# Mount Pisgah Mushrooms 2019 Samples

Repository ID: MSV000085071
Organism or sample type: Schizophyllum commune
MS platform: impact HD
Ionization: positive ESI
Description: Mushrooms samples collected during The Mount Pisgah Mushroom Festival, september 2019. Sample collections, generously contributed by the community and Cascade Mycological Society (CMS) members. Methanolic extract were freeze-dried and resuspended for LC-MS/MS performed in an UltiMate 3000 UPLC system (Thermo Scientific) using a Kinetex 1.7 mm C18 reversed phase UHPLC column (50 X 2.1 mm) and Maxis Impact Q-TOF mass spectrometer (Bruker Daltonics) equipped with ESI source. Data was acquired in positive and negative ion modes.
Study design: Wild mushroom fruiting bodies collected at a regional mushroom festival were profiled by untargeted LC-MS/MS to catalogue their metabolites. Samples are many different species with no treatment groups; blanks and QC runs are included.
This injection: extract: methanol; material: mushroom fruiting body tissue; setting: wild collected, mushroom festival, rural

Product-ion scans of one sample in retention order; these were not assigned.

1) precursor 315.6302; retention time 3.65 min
m/z:126.0007 | I:36.0
m/z:127.0071 | I:25.6
m/z:144.0585 | I:16.8
m/z:146.0372 | I:18.2
m/z:154.1113 | I:9.4
m/z:170.0547 | I:27.1
m/z:185.0790 | I:100.0
m/z:186.0851 | I:23.3
m/z:188.0513 | I:10.6
m/z:198.1065 | I:8.2
m/z:229.0727 | I:23.4
m/z:308.1188 | I:7.6
m/z:309.1263 | I:9.3
m/z:311.1399 | I:7.8

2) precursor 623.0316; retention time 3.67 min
m/z:331.9444 | I:11.3
m/z:351.9514 | I:6.4
m/z:393.9643 | I:20.0
m/z:395.9595 | I:5.0
m/z:413.9714 | I:12.0
m/z:415.9676 | I:10.3
m/z:455.9832 | I:17.7
m/z:457.9780 | I:6.3
m/z:475.9883 | I:19.4
m/z:477.9856 | I:35.1
m/z:540.0038 | I:92.4
m/z:541.0056 | I:10.8
m/z:558.0149 | I:30.2
m/z:623.0316 | I:100.0

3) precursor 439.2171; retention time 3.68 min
m/z:130.0426 | I:7.2
m/z:132.0576 | I:17.8
m/z:142.0446 | I:4.4
m/z:146.0391 | I:5.5
m/z:159.0705 | I:100.0
m/z:160.0739 | I:12.4
m/z:170.0402 | I:22.4
m/z:185.0787 | I:4.0
m/z:188.0526 | I:9.2
m/z:199.0948 | I:6.5
m/z:200.0982 | I:4.6
m/z:376.1796 | I:5.1
m/z:404.1794 | I:13.9
m/z:405.1857 | I:6.3

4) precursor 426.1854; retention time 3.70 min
m/z:103.0272 | I:7.2
m/z:120.0560 | I:100.0
m/z:121.0588 | I:12.1
m/z:171.0970 | I:5.7
m/z:199.0932 | I:5.3
m/z:217.1054 | I:17.8

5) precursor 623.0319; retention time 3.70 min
m/z:289.9293 | I:5.4
m/z:331.9441 | I:7.8
m/z:351.9535 | I:6.8
m/z:393.9642 | I:16.5
m/z:413.9713 | I:11.5
m/z:415.9659 | I:8.6
m/z:436.2047 | I:5.3
m/z:455.9831 | I:13.0
m/z:475.9885 | I:18.2
m/z:477.9851 | I:30.0
m/z:540.0042 | I:79.3
m/z:541.0034 | I:7.1
m/z:558.0134 | I:26.1
m/z:623.0319 | I:100.0

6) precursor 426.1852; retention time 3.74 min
m/z:103.0275 | I:6.6
m/z:120.0560 | I:100.0
m/z:121.0595 | I:10.9
m/z:171.0974 | I:6.9
m/z:199.0934 | I:4.4
m/z:217.1051 | I:14.7
m/z:218.1095 | I:4.0

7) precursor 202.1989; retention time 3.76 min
m/z:84.9320 | I:5.3
m/z:158.0959 | I:3.8
m/z:176.9615 | I:3.5
m/z:184.1859 | I:36.5
m/z:202.1990 | I:100.0

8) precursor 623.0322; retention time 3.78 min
m/z:186.0867 | I:5.7
m/z:331.9435 | I:9.2
m/z:351.9523 | I:5.6
m/z:393.9646 | I:15.2
m/z:413.9720 | I:11.6
m/z:415.9646 | I:10.7
m/z:455.9836 | I:15.5
m/z:457.9762 | I:5.5
m/z:475.9888 | I:18.4
m/z:477.9846 | I:28.4
m/z:540.0032 | I:82.3
m/z:541.0075 | I:8.5
m/z:558.0146 | I:25.9
m/z:623.0321 | I:100.0

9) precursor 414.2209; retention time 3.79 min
m/z:103.0278 | I:5.4
m/z:120.0559 | I:100.0
m/z:121.0600 | I:10.9
m/z:199.0946 | I:10.1
m/z:382.1948 | I:4.4

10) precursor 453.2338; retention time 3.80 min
m/z:130.0413 | I:10.3
m/z:132.0573 | I:17.2
m/z:142.0428 | I:4.0
m/z:159.0706 | I:100.0
m/z:160.0736 | I:13.3
m/z:170.0400 | I:27.0
m/z:188.0520 | I:9.4
m/z:199.0939 | I:11.1
m/z:404.1788 | I:11.6

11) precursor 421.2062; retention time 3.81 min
m/z:130.0414 | I:10.2
m/z:132.0575 | I:17.3
m/z:142.0423 | I:5.0
m/z:146.0380 | I:4.3
m/z:159.0706 | I:100.0
m/z:160.0735 | I:12.4
m/z:170.0401 | I:27.5
m/z:188.0519 | I:6.9
m/z:199.0941 | I:8.9
m/z:404.1781 | I:5.0

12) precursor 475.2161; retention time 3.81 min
m/z:212.0993 | I:1.7
m/z:227.0628 | I:0.8
m/z:257.1023 | I:3.6
m/z:271.1176 | I:5.4
m/z:272.1242 | I:10.4
m/z:273.1287 | I:2.0
m/z:289.1287 | I:5.3
m/z:290.1327 | I:0.9
m/z:345.1453 | I:1.7
m/z:364.1820 | I:0.6
m/z:443.1893 | I:5.9
m/z:444.1916 | I:2.2
m/z:475.2159 | I:100.0

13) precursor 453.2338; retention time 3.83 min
m/z:130.0415 | I:9.3
m/z:132.0574 | I:19.4
m/z:142.0430 | I:4.0
m/z:159.0706 | I:100.0
m/z:160.0737 | I:13.1
m/z:170.0399 | I:29.9
m/z:188.0517 | I:9.5
m/z:199.0939 | I:10.5
m/z:404.1779 | I:10.0

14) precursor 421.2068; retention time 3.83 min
m/z:130.0421 | I:7.3
m/z:132.0568 | I:24.4
m/z:142.0428 | I:5.1
m/z:146.0380 | I:5.2
m/z:159.0705 | I:100.0
m/z:160.0737 | I:12.9
m/z:170.0401 | I:26.0
m/z:188.0515 | I:7.2
m/z:199.0947 | I:10.8
m/z:404.1786 | I:4.3

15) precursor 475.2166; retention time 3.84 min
m/z:136.0382 | I:2.3
m/z:160.0731 | I:3.2
m/z:227.0738 | I:2.1
m/z:257.1055 | I:2.9
m/z:271.1206 | I:7.8
m/z:272.1247 | I:12.2
m/z:273.1266 | I:2.8
m/z:289.1345 | I:2.5
m/z:307.1452 | I:1.6
m/z:345.1450 | I:1.8
m/z:346.1476 | I:1.8
m/z:364.1852 | I:2.4
m/z:443.1875 | I:7.1
m/z:475.2173 | I:100.0

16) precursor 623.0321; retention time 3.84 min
m/z:289.9315 | I:6.3
m/z:331.9448 | I:9.1
m/z:351.9493 | I:6.2
m/z:393.9629 | I:14.3
m/z:413.9710 | I:11.4
m/z:415.9661 | I:10.7
m/z:455.9829 | I:13.5
m/z:457.9788 | I:4.6
m/z:475.9905 | I:11.6
m/z:477.9850 | I:33.4
m/z:540.0036 | I:86.5
m/z:541.0049 | I:8.4
m/z:558.0130 | I:23.0
m/z:623.0321 | I:100.0

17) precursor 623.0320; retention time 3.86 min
m/z:289.9317 | I:6.9
m/z:331.9442 | I:11.5
m/z:351.9516 | I:7.0
m/z:353.9468 | I:6.3
m/z:393.9634 | I:19.0
m/z:413.9700 | I:12.5
m/z:415.9657 | I:10.9
m/z:455.9841 | I:17.3
m/z:475.9887 | I:19.8
m/z:477.9850 | I:33.3
m/z:540.0034 | I:95.1
m/z:541.0067 | I:9.4
m/z:558.0155 | I:30.0
m/z:623.0314 | I:100.0

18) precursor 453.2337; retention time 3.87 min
m/z:130.0411 | I:8.3
m/z:132.0578 | I:20.0
m/z:142.0420 | I:4.8
m/z:146.0388 | I:4.2
m/z:159.0707 | I:100.0
m/z:160.0533 | I:4.0
m/z:160.0735 | I:8.7
m/z:170.0404 | I:21.7
m/z:171.0435 | I:4.0
m/z:188.0515 | I:7.6
m/z:189.0553 | I:5.2
m/z:199.0935 | I:10.8
m/z:404.1779 | I:13.1
m/z:405.1806 | I:7.1

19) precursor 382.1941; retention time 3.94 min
m/z:105.0439 | I:4.6
m/z:120.0557 | I:100.0
m/z:121.0599 | I:13.0
m/z:193.0639 | I:4.4
m/z:199.0938 | I:11.1
m/z:292.1208 | I:4.3
m/z:334.1707 | I:9.0
m/z:335.1772 | I:4.2
m/z:336.1846 | I:4.3
m/z:337.2009 | I:4.1
m/z:364.1853 | I:4.2
m/z:380.1825 | I:7.2

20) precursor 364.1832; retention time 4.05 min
m/z:144.0596 | I:10.8
m/z:173.0642 | I:24.4
m/z:186.1056 | I:12.5
m/z:259.1117 | I:9.6
m/z:288.1642 | I:9.7
m/z:292.1191 | I:12.5
m/z:304.1270 | I:10.6
m/z:321.1252 | I:19.1
m/z:333.1595 | I:16.6
m/z:334.1683 | I:58.5
m/z:335.1714 | I:14.0
m/z:336.1871 | I:23.2
m/z:346.1698 | I:25.9
m/z:364.1835 | I:100.0

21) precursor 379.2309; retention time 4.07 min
m/z:105.0430 | I:8.2
m/z:120.0560 | I:5.2
m/z:253.1560 | I:15.6
m/z:317.1905 | I:57.5
m/z:318.1935 | I:11.1
m/z:319.2065 | I:15.1
m/z:334.1695 | I:4.7
m/z:347.2027 | I:100.0
m/z:348.2057 | I:21.6

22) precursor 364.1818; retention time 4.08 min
m/z:103.0283 | I:10.8
m/z:173.0658 | I:18.6
m/z:185.1012 | I:11.7
m/z:186.1078 | I:18.7
m/z:243.1730 | I:11.8
m/z:288.1592 | I:12.8
m/z:304.1220 | I:20.9
m/z:322.1435 | I:14.5
m/z:334.1683 | I:73.5
m/z:335.1728 | I:19.6
m/z:336.1846 | I:17.3
m/z:346.1729 | I:31.8
m/z:347.1732 | I:12.2
m/z:364.1809 | I:100.0

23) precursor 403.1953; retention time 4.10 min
m/z:120.0557 | I:18.5
m/z:130.0414 | I:81.0
m/z:143.0503 | I:31.2
m/z:144.0578 | I:16.4
m/z:158.0632 | I:14.2
m/z:198.1088 | I:16.0
m/z:228.1223 | I:99.2
m/z:229.1263 | I:30.2
m/z:230.1383 | I:29.3
m/z:274.1299 | I:100.0
m/z:275.1330 | I:18.6
m/z:375.1988 | I:42.7
m/z:376.2047 | I:14.2
m/z:403.1937 | I:74.8

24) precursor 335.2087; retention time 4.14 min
m/z:105.0439 | I:11.7
m/z:133.0411 | I:6.9
m/z:156.0725 | I:7.9
m/z:161.0762 | I:13.4
m/z:161.1141 | I:9.2
m/z:171.0955 | I:11.7
m/z:185.0810 | I:22.7
m/z:199.0933 | I:8.0
m/z:270.1784 | I:7.3
m/z:288.1825 | I:100.0
m/z:289.1852 | I:21.9
m/z:316.1814 | I:34.4
m/z:317.1853 | I:8.6
m/z:335.2103 | I:15.5

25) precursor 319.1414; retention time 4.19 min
m/z:255.0853 | I:100.0
m/z:256.0889 | I:11.5
m/z:273.0967 | I:7.5
m/z:287.1121 | I:17.2
m/z:319.1411 | I:14.1

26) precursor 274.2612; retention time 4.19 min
m/z:70.0346 | I:2.9
m/z:88.0472 | I:8.5
m/z:102.0647 | I:3.7
m/z:106.0603 | I:8.2
m/z:212.2194 | I:1.5
m/z:230.2312 | I:2.7
m/z:256.2491 | I:17.4
m/z:257.2538 | I:2.4
m/z:274.2612 | I:100.0

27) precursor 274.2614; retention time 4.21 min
m/z:70.0333 | I:2.4
m/z:88.0477 | I:11.1
m/z:102.0649 | I:3.9
m/z:106.0598 | I:8.1
m/z:212.2200 | I:1.4
m/z:230.2324 | I:2.8
m/z:256.2497 | I:19.8
m/z:257.2530 | I:2.1
m/z:274.2610 | I:100.0

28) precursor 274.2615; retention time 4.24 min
m/z:88.0464 | I:12.9
m/z:91.0257 | I:3.9
m/z:102.0639 | I:4.4
m/z:105.0429 | I:4.7
m/z:106.0596 | I:10.4
m/z:119.0593 | I:4.0
m/z:145.0775 | I:3.2
m/z:212.2186 | I:4.5
m/z:230.2318 | I:3.2
m/z:254.2372 | I:5.6
m/z:256.2517 | I:16.6
m/z:257.2538 | I:4.0
m/z:272.2487 | I:4.1
m/z:274.2618 | I:100.0

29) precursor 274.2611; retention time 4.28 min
m/z:86.0322 | I:8.9
m/z:88.0470 | I:8.2
m/z:91.0260 | I:5.4
m/z:100.0487 | I:11.3
m/z:105.0463 | I:6.0
m/z:129.0472 | I:4.9
m/z:177.0728 | I:5.2
m/z:212.2205 | I:7.8
m/z:235.1515 | I:5.4
m/z:254.2332 | I:100.0
m/z:255.2396 | I:20.2
m/z:256.2487 | I:12.1
m/z:272.2446 | I:30.1
m/z:274.2609 | I:49.7

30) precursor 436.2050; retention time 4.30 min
m/z:130.0434 | I:11.2
m/z:143.0505 | I:9.1
m/z:198.1114 | I:6.8
m/z:212.1279 | I:5.8
m/z:228.1222 | I:26.8
m/z:230.1383 | I:8.5
m/z:274.1304 | I:27.9
m/z:275.1353 | I:7.6
m/z:358.1856 | I:6.1
m/z:375.1993 | I:16.4
m/z:403.1933 | I:39.6
m/z:404.1964 | I:6.7
m/z:418.1844 | I:9.1
m/z:436.2036 | I:100.0

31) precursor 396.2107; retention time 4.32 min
m/z:105.0424 | I:5.6
m/z:120.0557 | I:27.2
m/z:143.0640 | I:5.9
m/z:161.0726 | I:8.1
m/z:189.1038 | I:5.9
m/z:199.0963 | I:7.8
m/z:245.1288 | I:5.5
m/z:318.1758 | I:13.6
m/z:336.1848 | I:100.0
m/z:337.1917 | I:20.7
m/z:356.1715 | I:6.1
m/z:364.1815 | I:67.5
m/z:365.1854 | I:31.0
m/z:378.1942 | I:8.0

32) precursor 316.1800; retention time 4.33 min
m/z:105.0427 | I:11.3
m/z:128.0822 | I:10.9
m/z:133.0776 | I:13.1
m/z:161.0756 | I:26.9
m/z:189.1086 | I:15.0
m/z:199.0937 | I:26.4
m/z:216.1225 | I:20.0
m/z:258.1695 | I:11.4
m/z:268.0824 | I:11.2
m/z:270.1724 | I:11.7
m/z:282.1001 | I:16.1
m/z:288.1830 | I:100.0
m/z:289.1846 | I:18.8
m/z:316.1818 | I:52.3

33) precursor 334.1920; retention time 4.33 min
m/z:126.0667 | I:4.9
m/z:133.0416 | I:6.4
m/z:133.0779 | I:5.9
m/z:161.0753 | I:8.5
m/z:173.0768 | I:8.6
m/z:199.0933 | I:14.5
m/z:216.1209 | I:7.3
m/z:258.1737 | I:5.2
m/z:260.1864 | I:5.8
m/z:270.1714 | I:7.6
m/z:288.1830 | I:100.0
m/z:289.1873 | I:15.1
m/z:316.1806 | I:71.7
m/z:317.1844 | I:7.0

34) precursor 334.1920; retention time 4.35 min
m/z:128.0838 | I:6.3
m/z:133.0782 | I:8.2
m/z:145.0775 | I:6.9
m/z:161.0382 | I:5.8
m/z:161.0772 | I:8.1
m/z:199.0911 | I:10.5
m/z:216.1245 | I:8.7
m/z:232.1171 | I:6.0
m/z:258.1733 | I:5.8
m/z:270.1704 | I:15.6
m/z:288.1840 | I:100.0
m/z:289.1897 | I:11.4
m/z:316.1799 | I:63.7
m/z:317.1814 | I:7.4

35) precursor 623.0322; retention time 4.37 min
m/z:289.9320 | I:6.3
m/z:331.9444 | I:12.2
m/z:351.9501 | I:7.0
m/z:393.9638 | I:19.5
m/z:413.9701 | I:11.8
m/z:415.9674 | I:11.7
m/z:455.9835 | I:14.1
m/z:457.9787 | I:4.9
m/z:475.9898 | I:19.2
m/z:477.9860 | I:32.7
m/z:540.0036 | I:92.7
m/z:541.0052 | I:10.7
m/z:558.0142 | I:29.4
m/z:623.0317 | I:100.0

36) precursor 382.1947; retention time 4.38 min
m/z:105.0424 | I:8.9
m/z:120.0559 | I:40.5
m/z:132.0568 | I:6.4
m/z:161.0775 | I:7.4
m/z:199.0932 | I:10.4
m/z:216.1229 | I:6.9
m/z:245.1274 | I:6.4
m/z:306.1735 | I:15.6
m/z:308.1890 | I:9.4
m/z:318.1748 | I:11.8
m/z:336.1856 | I:100.0
m/z:337.1888 | I:18.4
m/z:364.1835 | I:88.0
m/z:365.1879 | I:13.6

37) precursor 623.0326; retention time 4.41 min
m/z:331.9442 | I:8.7
m/z:351.9518 | I:5.6
m/z:393.9632 | I:17.4
m/z:395.9616 | I:4.6
m/z:413.9717 | I:11.6
m/z:415.9687 | I:11.6
m/z:455.9824 | I:14.1
m/z:457.9773 | I:5.4
m/z:475.9889 | I:15.7
m/z:477.9855 | I:31.6
m/z:540.0037 | I:92.6
m/z:541.0069 | I:6.6
m/z:558.0128 | I:27.6
m/z:623.0315 | I:100.0

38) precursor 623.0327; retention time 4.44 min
m/z:289.9308 | I:5.1
m/z:290.9151 | I:4.3
m/z:331.9464 | I:8.7
m/z:393.9649 | I:15.3
m/z:413.9722 | I:10.6
m/z:415.9640 | I:9.3
m/z:455.9832 | I:18.3
m/z:457.9776 | I:4.6
m/z:475.9895 | I:18.0
m/z:477.9849 | I:30.6
m/z:540.0041 | I:93.3
m/z:541.0073 | I:11.1
m/z:558.0147 | I:23.0
m/z:623.0326 | I:100.0

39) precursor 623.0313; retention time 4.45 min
m/z:289.9292 | I:5.4
m/z:331.9441 | I:12.6
m/z:351.9494 | I:7.7
m/z:393.9627 | I:21.3
m/z:413.9720 | I:11.5
m/z:415.9657 | I:11.4
m/z:455.9824 | I:17.5
m/z:457.9776 | I:5.7
m/z:475.9897 | I:21.6
m/z:477.9850 | I:33.3
m/z:540.0038 | I:87.6
m/z:541.0042 | I:8.3
m/z:558.0169 | I:26.7
m/z:623.0319 | I:100.0

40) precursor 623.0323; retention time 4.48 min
m/z:290.9176 | I:4.9
m/z:331.9442 | I:10.3
m/z:351.9505 | I:6.5
m/z:393.9643 | I:19.0
m/z:413.9701 | I:12.2
m/z:415.9634 | I:9.2
m/z:455.9835 | I:16.6
m/z:457.9774 | I:7.2
m/z:475.9910 | I:16.9
m/z:477.9868 | I:33.6
m/z:540.0043 | I:85.5
m/z:541.0063 | I:10.0
m/z:558.0150 | I:26.7
m/z:623.0314 | I:100.0

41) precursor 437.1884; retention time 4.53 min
m/z:130.0418 | I:3.8
m/z:143.0504 | I:1.4
m/z:200.1247 | I:1.7
m/z:216.1199 | I:1.4
m/z:228.1231 | I:6.0
m/z:229.1244 | I:1.1
m/z:230.1376 | I:2.7
m/z:274.1308 | I:7.7
m/z:275.1320 | I:1.1
m/z:303.1102 | I:2.3
m/z:375.1988 | I:3.7
m/z:403.1935 | I:12.1
m/z:404.1935 | I:3.4
m/z:437.1883 | I:100.0

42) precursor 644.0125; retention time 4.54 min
m/z:437.1884 | I:100.0
m/z:438.1962 | I:29.9
m/z:439.1997 | I:10.0
m/z:488.2679 | I:4.9
m/z:644.0140 | I:10.8

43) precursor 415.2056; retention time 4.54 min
m/z:103.0269 | I:4.6
m/z:107.0594 | I:10.5
m/z:119.0606 | I:100.0
m/z:120.0574 | I:35.7
m/z:135.0564 | I:18.8
m/z:199.0944 | I:4.4

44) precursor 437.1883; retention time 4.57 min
m/z:130.0412 | I:29.0
m/z:143.0506 | I:7.7
m/z:200.1250 | I:6.8
m/z:216.1217 | I:7.2
m/z:228.1227 | I:33.1
m/z:229.1282 | I:8.1
m/z:230.1378 | I:14.9
m/z:274.1307 | I:56.4
m/z:275.1337 | I:8.6
m/z:375.1984 | I:31.5
m/z:376.2025 | I:7.3
m/z:403.1949 | I:100.0
m/z:404.1977 | I:24.6
m/z:437.1886 | I:8.7

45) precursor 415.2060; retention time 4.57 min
m/z:103.0281 | I:6.6
m/z:107.0563 | I:4.2
m/z:119.0597 | I:21.6
m/z:120.0559 | I:100.0
m/z:121.0578 | I:7.8
m/z:199.0918 | I:9.0
m/z:255.1065 | I:13.9
m/z:382.1909 | I:4.0
m/z:399.2106 | I:5.8

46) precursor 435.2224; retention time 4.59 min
m/z:130.0413 | I:39.4
m/z:143.0503 | I:13.5
m/z:158.0633 | I:8.8
m/z:198.1099 | I:8.2
m/z:200.1254 | I:9.3
m/z:228.1226 | I:50.2
m/z:229.1267 | I:12.0
m/z:230.1380 | I:17.8
m/z:274.1310 | I:66.3
m/z:275.1344 | I:12.1
m/z:375.1985 | I:31.9
m/z:376.2022 | I:9.7
m/z:403.1946 | I:100.0
m/z:404.1977 | I:27.1

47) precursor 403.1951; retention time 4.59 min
m/z:130.0415 | I:85.7
m/z:143.0510 | I:28.5
m/z:144.0581 | I:15.5
m/z:158.0638 | I:23.9
m/z:198.1101 | I:21.7
m/z:200.1270 | I:12.8
m/z:228.1226 | I:100.0
m/z:229.1264 | I:23.7
m/z:230.1367 | I:30.6
m/z:274.1306 | I:83.3
m/z:275.1335 | I:13.2
m/z:375.1976 | I:27.3
m/z:376.2007 | I:11.5
m/z:403.1943 | I:66.0

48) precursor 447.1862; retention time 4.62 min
m/z:130.0413 | I:34.3
m/z:146.0377 | I:12.2
m/z:188.0517 | I:13.6
m/z:198.1098 | I:11.8
m/z:216.1216 | I:14.6
m/z:228.1224 | I:21.6
m/z:274.1309 | I:55.5
m/z:325.1594 | I:16.1
m/z:341.1914 | I:22.7
m/z:359.2027 | I:13.3
m/z:385.1830 | I:61.6
m/z:386.1859 | I:18.3
m/z:403.1947 | I:100.0
m/z:404.1982 | I:30.8

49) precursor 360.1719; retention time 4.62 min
m/z:105.0434 | I:62.8
m/z:161.1114 | I:17.4
m/z:171.0962 | I:15.8
m/z:187.0932 | I:14.1
m/z:189.1090 | I:14.7
m/z:217.1058 | I:48.4
m/z:254.1765 | I:18.0
m/z:270.1720 | I:39.2
m/z:286.1684 | I:28.1
m/z:288.1836 | I:31.7
m/z:298.1687 | I:19.9
m/z:316.1797 | I:100.0
m/z:317.1833 | I:13.8
m/z:332.1750 | I:20.3

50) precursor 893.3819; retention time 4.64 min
m/z:274.1312 | I:6.0
m/z:359.2034 | I:8.8
m/z:385.1843 | I:18.7
m/z:386.1873 | I:5.0
m/z:403.1954 | I:100.0
m/z:404.1985 | I:28.1
m/z:405.2018 | I:4.4
m/z:447.1867 | I:15.4
m/z:448.1898 | I:4.7

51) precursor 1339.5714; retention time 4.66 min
m/z:359.2004 | I:5.9
m/z:385.1851 | I:6.5
m/z:403.1957 | I:100.0
m/z:404.1991 | I:25.5
m/z:405.1968 | I:5.4
m/z:447.1866 | I:42.1
m/z:448.1920 | I:12.4
m/z:469.1696 | I:24.3
m/z:470.1692 | I:5.7

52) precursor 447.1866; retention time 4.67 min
m/z:130.0413 | I:100.0
m/z:132.0569 | I:20.9
m/z:146.0378 | I:16.5
m/z:188.0523 | I:18.5
m/z:216.1216 | I:17.7
m/z:228.1230 | I:24.4
m/z:242.1023 | I:18.9
m/z:256.1194 | I:14.7
m/z:274.1310 | I:34.2
m/z:341.1913 | I:15.8
m/z:357.1865 | I:15.7
m/z:385.1839 | I:49.5
m/z:403.1953 | I:65.1
m/z:404.1982 | I:19.0

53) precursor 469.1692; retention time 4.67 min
m/z:130.0401 | I:10.0
m/z:236.1328 | I:8.3
m/z:251.1128 | I:5.5
m/z:252.1200 | I:10.4
m/z:269.1261 | I:6.0
m/z:299.2472 | I:10.7
m/z:351.1779 | I:8.3
m/z:359.2077 | I:9.8
m/z:381.1871 | I:67.2
m/z:382.1901 | I:13.3
m/z:404.1977 | I:5.3
m/z:425.1766 | I:31.5
m/z:426.1827 | I:7.6
m/z:469.1688 | I:100.0

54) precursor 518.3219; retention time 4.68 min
m/z:104.0807 | I:26.7
m/z:124.9762 | I:4.8
m/z:184.0546 | I:100.0
m/z:185.0574 | I:7.5
m/z:337.2641 | I:24.0
m/z:500.3109 | I:4.3
m/z:518.3204 | I:8.2

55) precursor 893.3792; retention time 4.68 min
m/z:274.1362 | I:5.6
m/z:311.2517 | I:8.0
m/z:341.1944 | I:7.6
m/z:385.1847 | I:27.2
m/z:391.2247 | I:6.1
m/z:403.1948 | I:100.0
m/z:404.1951 | I:32.6
m/z:405.2073 | I:9.2
m/z:447.1841 | I:29.6
m/z:448.1819 | I:6.5
m/z:449.1848 | I:8.7
m/z:450.1885 | I:6.9
m/z:469.1670 | I:13.3
m/z:644.0104 | I:6.4

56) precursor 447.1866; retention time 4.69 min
m/z:130.0417 | I:74.9
m/z:146.0374 | I:21.9
m/z:188.0519 | I:14.1
m/z:216.1209 | I:15.7
m/z:228.1215 | I:22.4
m/z:274.1308 | I:60.3
m/z:275.1363 | I:13.1
m/z:325.1596 | I:19.8
m/z:341.1899 | I:23.1
m/z:357.1897 | I:15.8
m/z:385.1833 | I:60.3
m/z:386.1867 | I:19.0
m/z:403.1944 | I:100.0
m/z:404.1992 | I:26.9

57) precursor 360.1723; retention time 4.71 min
m/z:105.0433 | I:48.0
m/z:133.0414 | I:8.0
m/z:161.1115 | I:13.1
m/z:171.0965 | I:10.8
m/z:187.0929 | I:11.7
m/z:189.1089 | I:13.4
m/z:217.1058 | I:48.6
m/z:254.1763 | I:20.7
m/z:270.1717 | I:17.6
m/z:286.1678 | I:29.3
m/z:288.1833 | I:30.1
m/z:316.1799 | I:100.0
m/z:317.1838 | I:15.6
m/z:332.1758 | I:14.6

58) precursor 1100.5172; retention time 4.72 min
m/z:264.1591 | I:5.0
m/z:294.1711 | I:18.4
m/z:338.1632 | I:6.4
m/z:382.1549 | I:100.0
m/z:383.1583 | I:22.8
m/z:400.1661 | I:50.3
m/z:401.1696 | I:11.0

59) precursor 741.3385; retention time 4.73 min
m/z:264.1591 | I:29.2
m/z:265.1625 | I:5.5
m/z:270.1723 | I:8.9
m/z:292.1542 | I:4.0
m/z:294.1711 | I:49.5
m/z:295.1746 | I:8.9
m/z:312.1827 | I:10.4
m/z:316.1794 | I:5.2
m/z:338.1629 | I:15.8
m/z:382.1548 | I:100.0
m/z:383.1579 | I:24.3
m/z:400.1660 | I:53.9
m/z:401.1693 | I:12.2

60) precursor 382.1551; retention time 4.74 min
m/z:103.0294 | I:10.5
m/z:120.0561 | I:100.0
m/z:121.0583 | I:18.2
m/z:173.0788 | I:5.5
m/z:243.1071 | I:6.7
m/z:264.1582 | I:26.3
m/z:265.1609 | I:6.3
m/z:270.1708 | I:17.0
m/z:282.1698 | I:9.9
m/z:294.1712 | I:8.5
m/z:316.1771 | I:11.3
m/z:334.1738 | I:21.1
m/z:336.1848 | I:9.8
m/z:364.1848 | I:9.3
